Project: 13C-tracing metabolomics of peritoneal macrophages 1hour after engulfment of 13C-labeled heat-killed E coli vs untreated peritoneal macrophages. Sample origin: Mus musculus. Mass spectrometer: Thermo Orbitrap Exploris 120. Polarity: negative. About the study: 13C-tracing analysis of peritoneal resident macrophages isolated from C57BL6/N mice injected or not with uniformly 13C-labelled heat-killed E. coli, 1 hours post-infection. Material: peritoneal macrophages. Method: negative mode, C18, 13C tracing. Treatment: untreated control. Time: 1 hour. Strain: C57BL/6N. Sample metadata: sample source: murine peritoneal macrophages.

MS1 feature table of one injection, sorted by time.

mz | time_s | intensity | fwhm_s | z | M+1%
140.986 | 169 | 1.3e5 | 19 | - | -
439.379 | 169 | 1.3e5 | 2 | - | -
240.077 | 169 | 1.2e5 | 21 | - | -
777.564 | 169 | 1.2e5 | 6 | - | -
677.449 | 169 | 1.1e5 | 4 | - | -
175.061 | 169 | 1.1e5 | 5 | - | -
299.187 | 169 | 1.1e5 | 3 | - | -
409.163 | 169 | 1.0e5 | 4 | - | -
341.137 | 169 | 9.9e4 | 5 | - | -
424.274 | 169 | 9.6e4 | 2 | - | -
65.015 | 169 | 9.4e4 | 4 | - | -
136.893 | 169 | 8.9e4 | 5 | - | -
329.161 | 169 | 8.6e4 | 2 | - | -
337.205 | 170 | 3.7e5 | 2 | - | -
715.610 | 170 | 3.2e5 | 2 | 1 | 56
127.076 | 170 | 1.3e5 | 11 | - | -
455.374 | 170 | 1.2e5 | 6 | - | -
122.976 | 170 | 1.1e5 | 6 | - | -
387.294 | 170 | 1.0e5 | 5 | - | -
261.098 | 170 | 9.2e4 | 5 | - | -
749.495 | 170 | 1.4e5 | 3 | 2 | 109
501.435 | 170 | 1.3e5 | 14 | - | -
331.176 | 170 | 1.1e5 | 4 | - | -
731.436 | 170 | 1.1e5 | 6 | - | -
285.083 | 170 | 1.1e5 | 3 | - | -
765.507 | 170 | 1.1e5 | 9 | - | -
381.260 | 170 | 9.9e4 | 4 | - | -
301.166 | 170 | 9.1e4 | 7 | - | -
236.092 | 170 | 8.4e4 | 2 | - | -
299.114 | 170 | 8.3e4 | 5 | - | -
305.249 | 170 | 3.6e5 | 1 | - | -
835.534 | 170 | 3.3e5 | 8 | - | -
861.550 | 170 | 3.3e5 | 4 | - | -
321.211 | 170 | 1.2e5 | 11 | - | -
185.075 | 170 | 1.2e5 | 4 | - | -
117.933 | 170 | 1.1e5 | 4 | - | -
542.301 | 170 | 9.7e4 | 3 | - | -
726.508 | 171 | 1.3e5 | 3 | - | -
535.349 | 171 | 1.2e5 | 3 | - | -
189.040 | 171 | 1.1e5 | 3 | - | -
